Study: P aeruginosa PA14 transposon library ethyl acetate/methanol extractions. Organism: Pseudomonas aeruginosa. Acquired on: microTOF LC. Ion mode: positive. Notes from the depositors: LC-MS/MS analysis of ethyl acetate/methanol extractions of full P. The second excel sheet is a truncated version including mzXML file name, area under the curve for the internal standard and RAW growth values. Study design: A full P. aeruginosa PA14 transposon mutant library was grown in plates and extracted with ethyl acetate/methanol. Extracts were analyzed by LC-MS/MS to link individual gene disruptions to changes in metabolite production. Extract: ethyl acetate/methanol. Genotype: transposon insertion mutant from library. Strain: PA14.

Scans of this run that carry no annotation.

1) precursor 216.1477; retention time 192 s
101.9663 (10), 130.0717 (15), 156.1392 (9), 158.0601 (12), 159.0690 (100), 160.0699 (25), 172.0770 (18), 174.1125 (9), 187.1237 (7), 195.0450 (8), 197.0712 (7)

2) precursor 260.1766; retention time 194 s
84.9691 (3), 95.0523 (3), 110.0838 (3), 144.0446 (3), 146.0619 (13), 147.0693 (33), 158.0597 (6), 159.0724 (23), 160.0753 (3), 162.0597 (6), 172.0811 (16), 175.0657 (100), 176.0688 (22), 184.0840 (3), 185.0780 (3), 186.0860 (17), 187.0625 (3), 188.0715 (21), 189.0732 (6), 191.0681 (3), 199.1077 (3), 200.1163 (3), 202.0916 (4), 214.1231 (4), 219.1143 (4), 236.0951 (3), 242.1573 (3), 258.1539 (10)

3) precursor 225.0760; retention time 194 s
102.0370 (7), 125.0395 (6), 143.0670 (4), 145.0409 (5), 152.0444 (7), 153.0481 (8), 159.0699 (7), 170.0614 (5), 172.0670 (4), 178.0286 (5), 179.0640 (100), 180.0671 (41), 181.0821 (3), 196.0968 (8), 207.0607 (43), 208.0597 (10)

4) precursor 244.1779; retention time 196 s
128.0509 (24), 130.0858 (33), 147.0744 (20), 154.0668 (19), 155.0732 (22), 158.0563 (32), 159.0703 (100), 160.0742 (43), 172.0774 (73), 173.0957 (23), 175.0693 (32), 176.0689 (17), 184.0775 (68), 216.0989 (16), 242.1549 (25)

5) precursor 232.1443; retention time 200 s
130.0789 (29), 144.0446 (10), 158.0612 (21), 159.0707 (100), 160.0751 (35), 162.0572 (21), 163.0644 (26), 172.0822 (40), 173.0800 (52), 175.0728 (44), 176.0778 (12), 181.0694 (12), 184.0840 (13), 186.0918 (71), 187.0953 (35), 188.0665 (16), 200.1073 (9), 214.1325 (11), 230.1554 (40)

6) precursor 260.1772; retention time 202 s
116.0479 (3), 117.0526 (3), 130.0762 (4), 133.0546 (5), 144.0569 (5), 146.0628 (19), 147.0680 (18), 148.0711 (5), 158.0549 (8), 159.0690 (34), 160.0732 (13), 162.0607 (8), 172.0810 (10), 173.0793 (3), 174.0645 (3), 175.0659 (100), 176.0698 (10), 177.0773 (6), 183.0863 (3), 184.0754 (6), 187.0974 (8), 188.0733 (16), 189.0819 (7), 201.0889 (4), 215.1411 (4), 219.0241 (4), 242.1607 (4), 258.1584 (8)

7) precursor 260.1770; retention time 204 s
120.0859 (2), 130.0717 (4), 133.0581 (3), 146.0660 (10), 147.0691 (20), 148.0698 (6), 158.0644 (5), 159.0707 (24), 160.0719 (8), 162.0593 (4), 163.0595 (6), 164.0591 (2), 172.0763 (9), 173.0795 (2), 174.0707 (3), 175.0654 (100), 176.0706 (12), 177.0689 (2), 186.0923 (16), 188.0721 (16), 189.0815 (10), 190.1085 (2), 197.1159 (2), 198.1042 (5), 202.0923 (3), 235.0875 (2), 242.1615 (3), 258.1567 (4)

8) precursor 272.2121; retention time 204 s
120.0563 (16), 133.0842 (18), 140.1392 (20), 153.9327 (18), 158.0648 (16), 159.0717 (100), 160.0741 (48), 163.2111 (12), 167.0775 (15), 168.0843 (18), 172.0794 (61), 175.0643 (28), 184.0799 (63), 185.0881 (42), 186.0918 (22), 188.0754 (33), 193.1446 (25), 196.1238 (17), 253.0198 (11), 270.1971 (63)

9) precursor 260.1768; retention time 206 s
120.0651 (2), 130.0646 (3), 134.0568 (2), 144.0909 (2), 146.0615 (16), 147.0703 (29), 155.0660 (2), 158.0606 (5), 159.0697 (47), 160.0744 (4), 162.0591 (10), 163.0567 (2), 172.0794 (11), 173.0855 (4), 174.0559 (4), 175.0663 (100), 176.0680 (14), 177.0767 (2), 184.0734 (3), 185.0805 (3), 186.0952 (16), 188.0739 (11), 189.0999 (3), 198.0930 (3), 200.1089 (5), 202.0889 (2), 242.1549 (4), 258.1621 (4)

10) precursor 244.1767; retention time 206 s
121.1011 (8), 130.0686 (8), 146.0598 (9), 149.9884 (6), 155.0819 (6), 156.0678 (10), 158.0623 (14), 159.0695 (100), 160.0749 (11), 161.0766 (14), 162.0518 (4), 172.0775 (14), 174.0540 (5), 175.0761 (8), 176.0751 (6), 177.0862 (7), 183.0676 (7), 184.0802 (25), 185.0875 (37), 186.0617 (9), 198.0930 (5), 200.1078 (8), 212.1136 (6), 214.0863 (8), 231.1364 (5), 242.1579 (13)

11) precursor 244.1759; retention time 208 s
104.0495 (10), 115.0614 (14), 120.0888 (14), 133.0475 (14), 144.0495 (17), 145.0565 (9), 146.0640 (8), 156.0894 (10), 159.0710 (100), 160.0699 (12), 167.0777 (11), 168.0845 (19), 170.0571 (8), 172.0748 (27), 172.8114 (8), 175.0645 (11), 176.0865 (8), 184.0812 (24), 185.0983 (14), 186.0964 (12), 198.0948 (9), 200.0716 (8), 202.0965 (7), 202.1690 (9), 212.1134 (8), 216.1150 (7), 242.1566 (38)

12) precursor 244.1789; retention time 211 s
103.0568 (11), 120.0787 (11), 129.0847 (8), 132.0638 (6), 133.0472 (7), 146.0868 (7), 159.0708 (100), 160.0744 (23), 168.0923 (7), 172.0788 (50), 173.0844 (9), 174.0618 (6), 175.0660 (24), 184.0767 (15), 185.0730 (8), 186.0671 (11), 203.0940 (8), 242.1609 (16)

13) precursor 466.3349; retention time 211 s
142.1003 (11), 158.0851 (16), 159.1208 (23), 177.1303 (17), 185.1319 (36), 197.1335 (30), 198.1193 (12), 199.1487 (24), 201.1616 (28), 212.1500 (12), 213.1651 (29), 227.1633 (22), 233.1364 (13), 238.1465 (13), 239.1780 (21), 241.2063 (14), 256.1827 (12), 295.2130 (14), 311.0740 (11), 315.3724 (20), 319.2416 (70), 320.2520 (17), 337.2575 (100), 338.2620 (19), 371.2527 (13), 394.2851 (16), 412.2870 (66), 413.2888 (29)

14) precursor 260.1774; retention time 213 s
116.0478 (2), 122.0918 (2), 130.0691 (7), 143.0746 (2), 145.0527 (2), 146.0629 (16), 147.0701 (16), 157.0883 (2), 158.0577 (3), 159.0705 (38), 161.0536 (5), 162.0562 (9), 168.0840 (3), 172.0767 (17), 173.0823 (2), 175.0650 (100), 176.0696 (8), 184.0807 (2), 186.0939 (16), 187.0918 (3), 188.0733 (21), 189.0772 (4), 190.0917 (2), 198.1013 (4), 200.1047 (3), 202.0898 (3), 218.1151 (2), 258.1582 (3)

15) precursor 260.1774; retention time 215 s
104.0558 (2), 130.0677 (2), 144.0505 (4), 146.0617 (15), 147.0704 (17), 158.0656 (8), 159.0702 (39), 160.0736 (5), 162.0565 (14), 163.0639 (5), 172.0779 (11), 173.0836 (5), 174.0591 (5), 175.0660 (100), 176.0700 (11), 177.0708 (3), 184.1532 (2), 185.0840 (2), 186.0871 (9), 187.0869 (2), 188.0741 (21), 189.0794 (7), 198.1022 (3), 200.1136 (3), 202.0864 (3), 207.0558 (2), 214.2443 (2), 258.1605 (8)

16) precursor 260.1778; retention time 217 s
116.0548 (2), 130.0675 (4), 146.0628 (13), 147.0716 (13), 158.0627 (15), 159.0706 (25), 160.0752 (3), 162.0587 (8), 163.0644 (2), 164.0603 (3), 170.0632 (2), 172.0798 (8), 173.0875 (7), 174.0629 (2), 175.0663 (100), 176.0715 (9), 177.0811 (2), 184.0782 (3), 185.0848 (2), 186.0917 (17), 187.0910 (5), 188.0748 (24), 189.0793 (2), 190.0854 (2), 198.0956 (5), 199.0986 (2), 202.0932 (2), 258.1560 (5)

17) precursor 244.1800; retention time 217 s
120.0439 (11), 129.0703 (6), 130.0596 (9), 143.0518 (7), 144.0446 (4), 145.0563 (4), 146.0680 (13), 152.9298 (8), 154.0750 (4), 158.0636 (14), 159.0716 (100), 160.0794 (15), 162.0647 (5), 168.0841 (6), 169.0856 (6), 172.0771 (44), 173.0860 (7), 175.0596 (6), 177.0433 (5), 184.0039 (3), 184.0760 (29), 185.0788 (6), 186.0900 (11), 198.0990 (5), 205.9384 (6), 212.1038 (6), 228.0546 (5), 242.1555 (13)

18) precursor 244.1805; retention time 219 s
116.0479 (4), 130.0715 (3), 145.0562 (3), 147.0669 (3), 158.0646 (7), 158.1928 (2), 158.9043 (2), 159.0697 (100), 160.0744 (15), 161.0842 (8), 162.0547 (4), 168.0926 (3), 171.0724 (2), 172.0764 (49), 172.1915 (3), 173.0817 (15), 174.1039 (2), 175.0609 (6), 184.0753 (16), 185.0827 (14), 186.0912 (9), 187.0886 (2), 198.1001 (2), 200.1072 (2), 213.0703 (4), 227.0929 (2), 242.1580 (19)

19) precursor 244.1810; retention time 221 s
92.0637 (6), 118.0685 (4), 121.0516 (4), 130.0715 (2), 132.0857 (4), 144.0486 (4), 146.0636 (8), 147.0669 (3), 158.0609 (8), 159.0718 (100), 160.0767 (17), 162.0646 (3), 167.0742 (3), 172.0793 (42), 173.0811 (15), 175.0672 (4), 177.0517 (3), 184.0767 (13), 185.0892 (6), 186.0611 (14), 188.0664 (6), 198.0970 (3), 199.0985 (3), 200.0699 (4), 237.7532 (4), 242.1539 (13)

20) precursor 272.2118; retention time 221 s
118.0614 (6), 130.0642 (4), 135.1510 (6), 142.0699 (5), 146.0665 (5), 159.0719 (86), 160.0794 (13), 168.0877 (9), 172.0801 (57), 173.0878 (13), 174.0870 (5), 178.0540 (7), 180.8035 (5), 184.0771 (52), 185.0858 (42), 186.0858 (25), 187.1018 (5), 188.0737 (5), 198.0828 (5), 199.0985 (16), 202.1272 (5), 213.0981 (5), 227.1313 (5), 242.1671 (6), 253.1716 (5), 256.2644 (6), 270.0728 (6), 270.1884 (100)

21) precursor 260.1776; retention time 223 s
118.0686 (2), 120.0439 (3), 130.0696 (3), 146.0630 (10), 147.0711 (18), 158.0636 (7), 159.0692 (71), 160.0767 (3), 162.0594 (17), 163.0644 (6), 168.0841 (2), 172.0772 (19), 173.0815 (11), 175.0667 (100), 176.0721 (8), 183.0709 (2), 185.0814 (4), 186.0926 (21), 187.0941 (4), 188.0722 (14), 189.0776 (7), 198.0925 (4), 199.0961 (2), 200.1102 (2), 214.1216 (3), 242.1560 (3), 243.1603 (2), 258.1533 (8)

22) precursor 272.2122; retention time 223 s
82.0105 (7), 84.0842 (4), 118.0686 (3), 120.0578 (4), 132.0858 (5), 158.0630 (5), 159.0702 (70), 160.0723 (10), 168.0906 (7), 169.0856 (3), 170.0651 (4), 172.0782 (31), 173.0896 (5), 174.0451 (3), 175.0619 (8), 176.0693 (3), 181.9884 (4), 183.0649 (9), 184.0776 (58), 185.0858 (46), 186.0923 (21), 188.0709 (7), 198.0890 (12), 199.1040 (4), 200.1112 (7), 212.1038 (4), 219.0766 (5), 270.1858 (100)

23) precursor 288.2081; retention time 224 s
105.0465 (6), 130.0645 (4), 132.0785 (5), 144.0446 (4), 147.0713 (10), 159.0686 (79), 160.0733 (31), 162.0544 (5), 172.0776 (20), 173.0793 (8), 175.0641 (31), 176.0728 (15), 184.0789 (22), 185.0877 (7), 186.0903 (22), 187.0887 (8), 188.0734 (7), 192.0651 (5), 196.0790 (4), 198.0938 (57), 199.0960 (13), 228.1509 (5), 244.1752 (5), 269.2104 (6), 270.1889 (100), 271.1894 (25), 271.7896 (4), 286.1802 (61)

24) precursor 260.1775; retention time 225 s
130.0694 (3), 133.0547 (2), 144.0467 (3), 146.0625 (14), 147.0707 (14), 158.0655 (9), 159.0709 (63), 160.0707 (7), 162.0561 (24), 163.0586 (2), 168.0839 (3), 172.0778 (19), 173.0808 (4), 174.0607 (2), 175.0653 (100), 176.0687 (14), 184.0769 (5), 186.0927 (29), 187.0965 (5), 188.0708 (10), 189.0781 (4), 198.0972 (4), 199.0965 (2), 200.1105 (4), 202.0872 (2), 214.1246 (4), 242.1563 (3), 258.1553 (5)

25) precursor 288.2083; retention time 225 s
120.0510 (4), 146.0769 (2), 158.0647 (8), 159.0717 (55), 160.0765 (9), 161.0763 (3), 162.0557 (4), 168.0843 (2), 172.0784 (19), 173.0798 (5), 175.0657 (9), 176.0768 (4), 182.1003 (3), 183.0728 (5), 184.0807 (17), 185.0851 (7), 186.0873 (5), 187.0964 (5), 188.0743 (8), 190.0827 (2), 197.0801 (2), 198.0921 (17), 200.1089 (3), 202.1011 (3), 266.1548 (3), 270.1888 (100), 271.1931 (21), 286.1836 (16)

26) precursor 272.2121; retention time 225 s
120.0440 (3), 130.0717 (8), 144.0830 (3), 145.0564 (3), 146.0716 (5), 147.0748 (3), 151.0360 (3), 154.0751 (4), 158.0647 (3), 159.0685 (78), 160.0721 (29), 162.0648 (3), 168.0849 (9), 170.0653 (4), 172.0785 (36), 173.0829 (10), 175.0636 (14), 184.0796 (62), 185.0840 (46), 186.0900 (25), 187.0976 (4), 188.0754 (4), 189.0821 (4), 198.0913 (18), 199.0898 (4), 212.1039 (5), 270.0768 (3), 270.1884 (100)

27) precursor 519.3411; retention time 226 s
162.0567 (3), 178.1393 (3), 181.0352 (4), 244.1754 (6), 258.1526 (19), 259.1608 (4), 260.1667 (100), 260.7127 (3), 261.1721 (15), 261.2482 (6), 272.2103 (4), 274.1912 (3), 276.1686 (3), 319.2791 (4), 381.0874 (4)

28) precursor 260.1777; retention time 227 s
118.0687 (3), 130.0679 (6), 144.0459 (4), 145.0523 (3), 146.0640 (19), 147.0708 (17), 148.0737 (4), 158.0625 (17), 159.0709 (90), 160.0743 (11), 162.0573 (23), 172.0782 (28), 173.0837 (4), 175.0654 (100), 176.0690 (18), 183.0683 (3), 184.0787 (5), 185.0819 (5), 186.0925 (34), 187.0963 (4), 188.0727 (18), 189.0790 (6), 198.0947 (12), 200.1102 (4), 202.0865 (4), 214.1264 (4), 242.1551 (4), 258.1555 (10)

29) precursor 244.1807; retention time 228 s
112.0387 (4), 120.0509 (4), 130.0644 (3), 144.0524 (3), 145.0545 (3), 146.0609 (7), 147.0703 (4), 157.0805 (4), 158.0647 (3), 159.0701 (100), 160.0721 (19), 162.0567 (6), 165.1632 (3), 172.0764 (26), 173.0821 (9), 174.0805 (4), 175.0683 (22), 176.0778 (3), 184.0765 (28), 185.0865 (21), 186.0711 (4), 188.0666 (3), 189.0820 (2), 191.0594 (2), 198.1016 (2), 202.0780 (3), 211.0839 (2), 242.1569 (35)

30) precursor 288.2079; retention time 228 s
123.1154 (9), 145.0564 (10), 146.0638 (8), 147.0705 (17), 155.1054 (11), 158.0607 (15), 159.0706 (100), 160.0746 (14), 161.0682 (9), 162.0559 (42), 170.0652 (10), 171.1143 (10), 172.0812 (37), 173.0794 (10), 174.0536 (14), 175.0649 (45), 176.0714 (27), 183.0764 (10), 184.0730 (11), 185.0843 (19), 186.0804 (12), 187.0977 (13), 188.0760 (30), 198.0970 (32), 212.1088 (12), 268.1699 (16), 270.1860 (64), 286.1819 (80)

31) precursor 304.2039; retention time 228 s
70.0856 (7), 132.0493 (9), 147.0671 (9), 158.0647 (24), 159.0738 (7), 174.0620 (7), 182.1003 (7), 183.1081 (9), 184.0841 (10), 185.0801 (9), 198.0926 (10), 202.0905 (5), 214.0902 (8), 215.0944 (10), 224.1000 (8), 226.1239 (11), 256.2647 (7), 284.2031 (10), 286.1831 (100), 287.1736 (12)

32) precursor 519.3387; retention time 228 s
160.0746 (3), 162.0486 (5), 183.0650 (3), 195.0806 (3), 204.1221 (3), 231.1748 (3), 244.1754 (3), 257.1737 (3), 258.1528 (25), 259.1519 (6), 260.1656 (100), 261.1709 (20), 262.1623 (4), 271.1910 (3), 272.2103 (5), 290.0793 (4), 366.1978 (3)

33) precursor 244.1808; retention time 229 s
68.0095 (2), 92.0622 (1), 104.0494 (1), 121.0518 (3), 130.0795 (2), 147.0698 (2), 154.0746 (2), 156.0834 (2), 158.0592 (5), 159.0704 (100), 160.0740 (17), 162.0530 (2), 168.0817 (7), 168.1752 (2), 171.0697 (1), 172.0785 (30), 173.0837 (9), 175.0652 (3), 177.0425 (3), 182.0917 (1), 184.0781 (56), 185.0854 (32), 186.0888 (9), 187.0714 (1), 198.0936 (7), 199.0914 (3), 212.1118 (1), 242.1576 (44)

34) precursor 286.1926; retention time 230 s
120.0509 (15), 146.0609 (25), 158.0587 (55), 159.0727 (100), 160.0767 (44), 162.0593 (29), 172.0779 (50), 173.0848 (21), 175.0675 (62), 176.0691 (37), 183.0736 (17), 184.0806 (82), 185.0910 (18), 186.0678 (48), 188.0715 (31), 189.0790 (31), 198.0938 (97), 199.1005 (27), 203.0852 (16), 210.0849 (18), 212.1086 (33), 222.0114 (15), 227.1177 (17), 228.1375 (22), 240.1381 (25), 241.1511 (21), 270.1842 (45), 284.1951 (32)

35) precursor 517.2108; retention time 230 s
179.0849 (9), 183.0650 (8), 243.1604 (8), 244.1695 (10), 258.1530 (14), 259.1597 (10), 260.0132 (5), 260.1649 (100), 261.1678 (30), 262.7650 (8), 270.1842 (5), 272.2025 (33), 287.0797 (9), 290.0576 (9), 339.9112 (7), 355.8783 (5), 369.0523 (8), 401.2144 (9), 403.1831 (6), 433.6778 (5)

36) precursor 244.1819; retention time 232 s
130.0701 (2), 146.0596 (2), 158.0633 (5), 159.0710 (100), 160.0760 (11), 172.0785 (33), 173.0844 (7), 184.0794 (2), 185.0816 (1)

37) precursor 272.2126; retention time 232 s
132.0784 (2), 145.0485 (3), 146.0610 (4), 147.0669 (7), 159.0710 (88), 160.0740 (18), 168.0826 (6), 170.0650 (3), 172.0755 (57), 173.0849 (18), 175.0603 (4), 176.0710 (4), 180.1270 (2), 182.1173 (3), 183.2287 (4), 183.9265 (2), 184.0779 (72), 185.0842 (49), 186.0868 (8), 187.0925 (3), 188.0788 (7), 195.9629 (3), 198.0925 (6), 199.0896 (6), 200.1072 (4), 236.0852 (3), 270.0743 (3), 270.1888 (100)

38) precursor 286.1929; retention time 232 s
144.0446 (19), 146.0641 (28), 147.0644 (13), 158.0703 (24), 159.0721 (100), 160.0745 (13), 162.0589 (27), 167.0723 (15), 172.0778 (71), 173.0831 (15), 174.0582 (17), 175.0652 (67), 176.0692 (20), 183.0704 (23), 184.0830 (60), 185.0829 (14), 186.0654 (25), 198.0938 (88), 199.0884 (20), 200.0712 (17), 202.0846 (17), 212.1037 (16), 214.1401 (13), 226.1185 (15), 254.1463 (20), 268.1759 (27), 270.1923 (15), 284.2010 (44)

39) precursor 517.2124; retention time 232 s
159.0718 (4), 172.0744 (6), 209.0972 (5), 244.1715 (21), 245.0226 (6), 245.1740 (13), 258.1491 (12), 259.1669 (7), 260.1689 (100), 261.1712 (17), 271.1908 (5), 272.2052 (32), 275.2051 (6), 290.0573 (9), 337.0492 (6), 355.0246 (6), 369.0207 (6), 401.2323 (12)

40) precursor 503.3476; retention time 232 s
153.1323 (9), 171.1391 (4), 183.0907 (5), 211.0929 (5), 212.0944 (2), 242.1519 (2), 244.1719 (100), 245.1781 (27), 246.1835 (4), 258.1889 (4), 260.1666 (34), 261.1781 (6), 270.1839 (4), 397.2019 (3), 500.9502 (6)

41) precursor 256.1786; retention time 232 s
119.0750 (7), 130.9162 (8), 146.0696 (10), 147.0746 (14), 155.0814 (5), 157.0564 (7), 158.0822 (5), 159.0708 (60), 162.0484 (5), 163.9283 (6), 169.0938 (7), 172.0798 (9), 175.0643 (100), 183.0701 (16), 184.0812 (24), 185.0886 (19), 186.0642 (29), 189.0789 (10), 198.0935 (22), 199.9900 (7), 200.0892 (6), 214.0950 (8)

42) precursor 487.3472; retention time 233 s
73.0348 (10), 196.2128 (5), 221.1382 (8), 233.0294 (9), 243.1701 (8), 244.1727 (100), 245.1748 (36), 260.1627 (15), 334.0366 (5), 337.1545 (6), 365.1369 (7), 369.1432 (6), 383.1377 (8), 401.1628 (5), 419.1747 (12), 437.1858 (8), 443.2075 (6)

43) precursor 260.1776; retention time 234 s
130.0695 (2), 146.0628 (16), 147.0701 (17), 148.0763 (1), 158.0642 (7), 159.0699 (43), 160.0761 (4), 161.0752 (1), 162.0568 (10), 163.0622 (2), 172.0768 (13), 173.0844 (2), 174.0586 (2), 175.0661 (100), 176.0685 (14), 177.0776 (2), 186.0919 (16), 187.0929 (3), 188.0728 (20), 189.0783 (4), 200.1095 (2), 202.0874 (2), 258.1648 (2)

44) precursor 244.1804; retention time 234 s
130.0643 (3), 143.0746 (3), 145.0563 (4), 159.0710 (100), 160.0725 (16), 161.0438 (5), 172.0770 (24), 173.0821 (15), 174.0871 (4), 175.0641 (5), 183.0649 (3), 184.0719 (3), 185.0860 (7), 186.0590 (24), 187.0625 (4), 188.0804 (5), 189.0732 (5), 200.0845 (3), 202.0870 (3), 204.1219 (3), 215.1130 (5), 242.1524 (8)

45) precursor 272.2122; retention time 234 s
130.0679 (5), 133.0546 (3), 144.0594 (2), 158.0647 (11), 159.0706 (100), 160.0757 (11), 162.0640 (4), 165.1549 (3), 167.0691 (2), 168.0816 (12), 169.0773 (3), 170.0594 (2), 172.0788 (28), 173.0842 (11), 175.0647 (12), 177.0473 (2), 184.0797 (50), 185.0825 (30), 186.0917 (26), 187.0972 (2), 188.0748 (3), 190.9800 (2), 197.0889 (3), 198.0910 (4), 200.1117 (2), 202.0870 (2), 212.1130 (7), 270.1877 (80)

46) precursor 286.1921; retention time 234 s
113.9493 (13), 144.0523 (11), 146.0614 (12), 154.0670 (9), 158.0646 (35), 159.0709 (100), 160.0781 (29), 162.0561 (86), 171.0678 (10), 172.0803 (17), 173.0819 (18), 175.0640 (99), 176.0742 (13), 184.0803 (75), 185.0833 (19), 186.0794 (42), 188.0760 (31), 196.0700 (11), 198.0959 (63), 199.0929 (21), 200.1001 (30), 202.0960 (11), 212.0721 (24), 216.1052 (13), 228.1317 (15), 250.1682 (14), 268.1752 (22), 284.2061 (49)

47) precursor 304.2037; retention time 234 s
103.0569 (3), 131.0695 (4), 133.0546 (5), 146.0584 (8), 158.0609 (10), 159.0720 (17), 160.0745 (9), 172.0885 (3), 173.0843 (4), 174.0535 (17), 176.0680 (5), 177.0797 (7), 184.0804 (13), 185.0860 (5), 186.0736 (5), 187.0625 (3), 188.0665 (3), 198.0940 (17), 212.1037 (3), 244.1702 (3), 247.9751 (3), 285.1709 (3), 286.1826 (100), 287.1852 (29), 287.3223 (3), 288.1835 (4), 296.7287 (5), 302.2112 (3)

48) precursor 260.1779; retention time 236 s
116.0533 (3), 120.0498 (2), 130.0694 (6), 144.0484 (4), 145.0495 (2), 146.0630 (13), 147.0710 (15), 148.0751 (2), 158.0640 (15), 159.0715 (100), 160.0733 (18), 162.0580 (31), 163.0612 (2), 172.0790 (29), 173.0831 (4), 174.0611 (2), 175.0670 (95), 176.0711 (18), 177.0724 (2), 186.0948 (48), 187.0971 (6), 188.0741 (18), 189.0785 (5), 200.1126 (5), 214.1241 (3), 242.1557 (2), 258.1802 (3)

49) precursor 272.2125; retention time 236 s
130.0700 (6), 144.0525 (2), 146.0619 (7), 147.0644 (6), 158.0692 (5), 159.0703 (100), 160.0743 (23), 162.0568 (3), 167.0777 (4), 168.0836 (11), 170.0903 (2), 172.0773 (55), 173.0854 (18), 174.0790 (4), 175.0683 (7), 184.0795 (70), 184.8571 (4), 185.0845 (39), 186.0952 (29), 187.0998 (5), 188.0782 (9), 198.0947 (5), 200.0956 (3), 212.1134 (2), 214.1279 (3), 215.1414 (3), 267.2898 (2), 270.1900 (84)

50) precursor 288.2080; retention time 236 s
103.0635 (6), 145.0565 (8), 146.0651 (7), 158.0649 (24), 159.0701 (67), 162.0581 (31), 172.0773 (27), 173.0807 (12), 174.0622 (7), 175.0649 (63), 176.0595 (9), 183.0703 (13), 184.0733 (30), 185.0855 (11), 186.0892 (26), 187.0943 (13), 188.0727 (23), 198.0961 (31), 199.1028 (11), 202.0831 (10), 212.1041 (17), 213.1172 (6), 214.1334 (12), 215.1227 (13), 216.1149 (6), 226.1146 (7), 240.1423 (12), 286.1819 (100)

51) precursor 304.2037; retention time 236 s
130.0691 (8), 146.0643 (11), 147.0672 (6), 158.0569 (6), 159.0757 (18), 162.0568 (9), 174.0580 (19), 175.0680 (42), 176.0649 (11), 177.0776 (5), 183.0652 (5), 184.0843 (6), 186.0606 (7), 188.0759 (14), 189.0822 (5), 192.0742 (4), 199.0990 (5), 200.0697 (7), 202.0873 (18), 212.1041 (6), 216.1055 (5), 228.1031 (6), 284.1711 (5), 285.1606 (6), 286.1843 (100), 287.1836 (33), 288.1935 (6), 302.1674 (5)
